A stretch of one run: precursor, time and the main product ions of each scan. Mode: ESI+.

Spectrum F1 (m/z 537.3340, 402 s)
139.074 4
155.069 4
168.094 3
186.084 5
199.076 4
200.098 3
270.086 4
280.105 4
287.135 3
334.115 4
434.680 4
514.680 4
537.340 100

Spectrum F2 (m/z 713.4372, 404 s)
121.105 3
169.096 4
210.121 4
283.111 3
354.690 3
357.707 4
383.202 3
439.307 3
497.355 3
511.288 3
559.654 3
710.487 2
711.439 15
713.444 100

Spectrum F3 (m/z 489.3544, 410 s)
85.957 30
138.102 32
165.127 30
171.066 47
227.166 31
267.176 34
277.149 35
320.173 29
329.171 31
359.207 43
383.160 31
456.118 30
471.334 100
472.338 44

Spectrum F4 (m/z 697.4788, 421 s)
105.073 2
136.060 2
137.094 3
299.197 3
460.704 2
527.375 2
581.401 2
591.360 2
630.544 2
639.448 5
667.476 4
668.456 2
695.328 2
697.484 100

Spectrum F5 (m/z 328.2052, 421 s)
159.096 7
188.119 7
190.110 7
270.133 5
278.152 5
280.959 8
283.177 10
285.273 15
299.189 8
299.694 13
310.272 19
311.273 10
313.204 7
328.208 100

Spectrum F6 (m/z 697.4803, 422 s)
137.095 1
357.218 2
357.245 1
387.249 2
424.306 1
553.368 1
582.393 1
595.418 1
623.376 2
638.442 1
639.433 2
665.452 2
667.474 3
697.484 100

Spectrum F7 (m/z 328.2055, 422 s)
137.096 8
149.051 6
164.053 8
173.090 8
267.256 8
281.172 10
309.163 11
310.220 10
310.276 21
311.274 8
312.202 8
313.204 18
313.701 7
328.207 100

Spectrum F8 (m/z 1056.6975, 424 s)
168.098 12
282.182 10
296.200 8
298.213 8
395.264 40
396.283 9
398.268 9
409.283 10
410.285 8
549.362 16
564.376 7
662.446 14
943.642 8
1056.703 100

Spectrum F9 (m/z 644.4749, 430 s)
109.064 10
137.095 24
169.101 12
169.119 16
219.112 11
222.154 12
235.145 9
279.195 10
305.212 11
451.317 25
483.348 10
640.451 41
641.450 100
642.448 28

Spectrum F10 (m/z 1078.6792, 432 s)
430.242 3
433.143 3
548.335 2
549.367 2
550.366 3
713.322 3
719.422 3
1056.716 3
1057.694 2
1058.723 3
1059.646 2
1059.693 2
1073.745 2
1078.686 100

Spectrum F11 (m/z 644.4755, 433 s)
111.081 9
130.085 10
131.084 9
137.095 32
196.136 9
221.156 10
241.157 10
305.209 13
331.227 14
357.226 12
483.349 17
640.449 24
641.450 100
642.453 27

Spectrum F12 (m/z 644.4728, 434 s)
137.095 27
145.102 8
155.104 8
161.129 10
169.098 13
169.122 13
175.110 11
209.135 11
221.150 18
451.325 10
612.452 9
640.446 30
641.449 100
642.453 25

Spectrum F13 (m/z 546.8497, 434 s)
168.101 82
196.127 61
242.141 46
251.192 46
313.205 58
330.197 48
378.722 48
392.736 94
399.239 46
440.730 47
489.336 52
529.378 60
533.827 93
546.852 100

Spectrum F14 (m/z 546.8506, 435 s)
147.083 19
188.146 20
249.186 30
323.212 28
399.286 34
495.380 19
527.966 32
531.307 30
546.856 100

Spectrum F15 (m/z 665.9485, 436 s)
266.145 9
277.189 11
290.164 9
313.222 11
328.205 42
328.710 16
341.212 10
357.229 100
357.733 19
358.231 20
623.391 10
663.898 9
664.347 9
664.440 11

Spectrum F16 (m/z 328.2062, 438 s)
111.078 1
191.077 2
203.790 1
209.079 1
280.172 4
289.145 1
295.159 2
297.188 1
312.693 2
313.158 1
313.205 5
313.706 2
314.205 2
328.209 100

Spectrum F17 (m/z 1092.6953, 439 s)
409.271 2
554.838 2
555.335 2
563.363 2
642.365 2
677.470 1
776.543 1
1064.750 2
1071.710 2
1090.766 1
1092.703 100

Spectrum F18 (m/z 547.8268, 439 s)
114.090 15
165.100 9
168.101 16
196.138 13
265.160 9
316.239 9
323.180 13
392.733 15
393.242 10
448.286 10
462.782 9
481.231 11
536.360 12
547.830 100

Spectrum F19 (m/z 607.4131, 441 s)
118.071 3
143.089 3
195.140 3
215.142 3
218.160 3
309.213 3
325.203 3
363.691 3
383.240 4
419.293 5
441.273 4
451.321 4
483.344 3
607.418 100

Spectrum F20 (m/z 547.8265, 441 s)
142.089 5
168.101 7
196.133 12
319.160 5
330.689 5
331.720 5
350.704 5
351.694 5
357.196 7
385.748 5
392.734 7
464.272 5
470.262 5
547.830 100

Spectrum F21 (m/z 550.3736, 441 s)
168.104 8
169.125 10
197.148 8
210.145 9
247.165 16
263.181 8
300.674 8
338.711 9
392.735 8
393.228 9
547.829 100
548.334 91
548.843 20
550.378 39

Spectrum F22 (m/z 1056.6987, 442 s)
114.054 15
168.102 20
183.111 12
267.171 22
282.181 29
283.199 18
296.194 14
298.211 15
395.264 54
396.270 14
409.280 17
549.362 46
662.448 23
1056.706 100

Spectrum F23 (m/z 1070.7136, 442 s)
156.101 37
168.100 14
227.175 14
283.200 16
395.269 23
409.281 29
547.826 14
549.363 25
563.379 17
662.447 17
1056.701 46
1057.708 21
1058.718 18
1070.721 100

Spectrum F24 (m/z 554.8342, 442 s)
140.107 12
143.086 8
161.092 9
168.101 11
211.152 8
357.236 8
364.217 7
366.270 8
374.192 11
377.728 9
400.242 13
427.762 8
551.363 12
554.835 100

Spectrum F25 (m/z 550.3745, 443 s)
140.106 6
236.083 6
299.167 7
301.179 6
338.181 7
354.168 6
392.734 8
451.218 7
518.301 6
547.352 10
547.833 94
548.330 100
548.832 31
550.377 32

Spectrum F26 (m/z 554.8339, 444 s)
168.100 9
185.130 8
308.244 7
364.226 19
364.715 8
374.681 8
410.188 9
471.788 7
476.777 7
510.308 7
514.797 7
551.350 12
552.356 19
554.835 100

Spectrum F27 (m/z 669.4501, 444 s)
167.108 8
219.121 8
305.200 9
441.279 11
483.203 8
483.322 9
499.324 45
513.343 12
603.792 7
637.432 7
656.430 7
666.460 18
667.473 11
669.454 100

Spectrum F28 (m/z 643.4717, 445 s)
111.080 17
131.087 20
137.096 100
143.089 15
145.100 35
159.117 17
169.121 37
171.114 15
189.130 34
195.138 21
363.256 14
451.315 22
640.444 45
641.436 17

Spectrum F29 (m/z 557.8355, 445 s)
139.083 7
168.097 8
239.130 7
243.297 6
330.687 6
386.733 9
399.227 7
429.760 6
538.165 6
554.836 100
554.940 6
555.338 68
555.837 34
556.330 9

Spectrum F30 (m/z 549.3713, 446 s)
128.115 4
140.098 5
167.042 5
251.161 6
314.177 4
343.204 8
383.245 6
452.062 4
490.815 8
498.829 5
546.857 29
547.356 20
547.839 30
549.376 100

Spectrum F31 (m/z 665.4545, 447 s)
111.076 7
137.095 11
157.086 11
159.114 8
283.184 7
357.226 13
441.273 13
499.324 14
538.289 7
607.416 9
633.409 7
663.440 16
663.894 7
665.459 100

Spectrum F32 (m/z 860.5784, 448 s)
114.091 14
142.085 44
168.102 33
185.129 26
227.178 19
265.190 13
283.199 19
298.214 23
299.218 14
337.207 16
411.292 15
555.337 11
563.378 35
860.585 100

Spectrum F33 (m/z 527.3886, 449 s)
111.080 27
131.085 33
137.096 100
143.084 31
145.102 58
163.111 26
171.116 25
189.126 24
215.141 38
221.152 27
279.194 28
315.236 27
367.261 24
399.289 32

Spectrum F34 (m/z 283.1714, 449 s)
137.095 7
162.100 7
165.019 10
185.092 7
201.110 7
209.086 9
251.150 7
252.160 13
254.149 7
267.129 5
267.167 10
269.156 7
276.171 8
283.173 100

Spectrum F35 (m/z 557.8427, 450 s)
168.103 15
297.140 9
317.676 9
371.226 8
377.739 9
388.750 10
414.745 11
427.195 8
479.853 10
554.837 87
555.340 100
555.842 53
556.287 10
557.846 36

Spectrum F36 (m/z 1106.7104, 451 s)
554.834 4
577.828 5
639.449 4
1084.715 4
1085.726 7
1102.779 4
1106.715 100

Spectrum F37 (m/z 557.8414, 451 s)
168.102 14
363.209 8
364.229 7
371.718 8
393.762 7
407.258 7
470.277 8
533.336 9
554.364 7
554.836 100
555.338 95
555.840 28
556.332 20
557.849 12

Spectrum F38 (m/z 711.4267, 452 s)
123.076 3
210.084 3
267.162 3
319.166 5
357.239 4
372.237 3
466.352 3
484.278 7
555.348 3
584.325 7
665.488 3
684.431 3
709.474 3
711.428 100

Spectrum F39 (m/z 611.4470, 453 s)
117.068 31
137.096 59
147.082 30
163.110 37
181.099 37
181.121 29
215.143 43
247.169 44
273.183 49
387.265 44
419.293 30
451.320 65
608.421 100
609.426 32

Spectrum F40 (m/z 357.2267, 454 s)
131.084 2
147.090 2
168.099 2
175.148 2
176.093 3
212.081 2
232.142 2
286.174 2
293.172 2
326.713 3
342.222 8
342.720 3
343.212 3
357.230 100

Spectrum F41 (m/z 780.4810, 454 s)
159.117 2
275.156 2
286.124 2
370.165 2
438.186 2
483.256 3
623.339 2
630.420 3
697.494 5
698.497 4
776.447 3
777.453 2
778.537 3
780.487 100

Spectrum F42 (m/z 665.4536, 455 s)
109.064 1
127.122 2
130.093 2
173.126 2
309.180 2
326.210 2
328.184 2
354.211 2
477.335 2
499.318 1
555.333 1
607.420 2
663.388 2
665.460 100

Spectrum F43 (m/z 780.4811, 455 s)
357.245 3
370.174 4
483.259 4
486.248 3
493.234 5
495.351 3
561.842 3
630.423 3
631.439 4
669.390 4
697.472 5
698.483 5
776.447 3
780.489 100

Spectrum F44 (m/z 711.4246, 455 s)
109.032 6
175.082 6
205.161 6
372.209 5
422.072 6
484.275 12
546.321 7
547.355 6
554.835 5
574.387 6
584.326 9
637.408 5
679.423 8
711.430 100

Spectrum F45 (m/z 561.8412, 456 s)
168.102 11
189.056 8
207.114 7
237.193 8
373.750 8
382.221 7
385.233 7
389.730 8
406.745 14
456.748 8
553.967 8
558.345 17
558.845 14
561.844 100

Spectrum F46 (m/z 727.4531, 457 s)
222.143 5
249.152 6
357.174 7
386.248 6
499.334 5
554.834 8
557.366 8
571.369 5
666.630 7
681.441 4
696.469 5
725.441 7
725.514 9
727.461 100

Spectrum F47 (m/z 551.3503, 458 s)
140.108 4
168.101 7
210.151 5
271.172 4
337.193 5
465.243 5
470.834 5
497.329 5
498.326 4
542.874 5
548.843 5
549.126 3
549.378 10
551.355 100

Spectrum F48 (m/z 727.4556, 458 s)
110.068 6
312.182 5
400.245 6
407.688 7
478.273 6
534.320 6
554.828 5
555.344 16
557.364 8
558.345 4
562.333 6
564.817 5
571.373 6
727.464 100

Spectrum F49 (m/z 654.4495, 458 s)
181.098 6
325.222 6
337.216 7
358.743 6
364.230 6
367.189 7
374.207 8
554.360 7
621.403 7
624.435 6
651.447 6
652.218 7
652.433 7
654.452 100

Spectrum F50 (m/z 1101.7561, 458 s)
156.100 28
225.161 21
409.278 19
554.843 33
555.343 28
561.846 75
562.346 24
562.839 28
563.375 24
676.464 28
677.466 22
1084.739 100
1085.743 60
1086.733 36

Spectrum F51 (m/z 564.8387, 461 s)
168.102 11
255.123 4
281.192 6
321.680 5
337.205 10
345.169 4
371.225 6
384.744 9
394.288 5
406.752 7
561.845 100
562.347 92
562.844 48
563.329 20

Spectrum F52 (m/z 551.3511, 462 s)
140.105 3
168.100 8
186.086 3
303.142 3
335.720 2
354.166 3
470.311 2
501.335 3
532.306 3
543.374 3
547.832 3
548.853 3
549.372 37
551.355 100

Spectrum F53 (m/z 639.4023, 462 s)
137.097 15
145.099 10
171.115 9
195.140 7
221.155 15
241.161 8
279.195 11
363.256 9
367.261 9
387.266 8
419.295 8
451.319 16
483.346 19
639.405 100

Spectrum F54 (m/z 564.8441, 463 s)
168.100 15
385.238 6
394.739 4
407.248 5
421.751 6
483.290 7
545.233 4
561.845 100
562.221 5
562.346 96
562.844 25
563.258 5
563.338 22
564.848 17

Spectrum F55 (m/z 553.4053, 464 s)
168.100 6
175.114 3
186.091 5
254.200 3
287.140 3
330.189 3
399.745 3
440.780 3
479.250 3
490.346 3
497.327 3
546.863 3
550.371 4
551.355 100

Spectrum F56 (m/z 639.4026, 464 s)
131.084 4
137.096 12
145.098 5
169.120 6
195.138 4
203.141 5
267.176 5
273.180 6
279.196 5
387.265 5
419.297 7
451.323 9
483.354 6
639.409 100

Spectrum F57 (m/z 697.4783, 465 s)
153.091 9
171.121 8
175.110 10
276.963 7
300.215 8
363.246 8
402.246 8
431.198 9
509.364 9
574.316 8
580.816 9
666.470 7
695.470 100
697.486 97

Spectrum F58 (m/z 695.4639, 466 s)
131.085 8
169.126 5
242.148 7
289.085 7
326.654 7
333.214 5
372.720 6
665.470 4
666.462 4
693.351 7
695.473 100

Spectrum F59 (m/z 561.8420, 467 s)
140.106 9
168.102 16
281.189 4
371.234 4
385.231 2
394.235 2
406.751 4
422.256 3
455.291 3
483.294 4
521.324 3
547.844 3
548.852 3
561.846 100

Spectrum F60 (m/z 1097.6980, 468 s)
554.840 29
555.342 24
555.840 9
561.846 79
562.347 64
562.851 17
676.461 14
1084.739 100
1085.742 52
1086.739 15
1092.703 42
1093.710 77
1094.708 51
1095.712 17

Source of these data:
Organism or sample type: Cyanobacteria
Instrument: maXis
Preparation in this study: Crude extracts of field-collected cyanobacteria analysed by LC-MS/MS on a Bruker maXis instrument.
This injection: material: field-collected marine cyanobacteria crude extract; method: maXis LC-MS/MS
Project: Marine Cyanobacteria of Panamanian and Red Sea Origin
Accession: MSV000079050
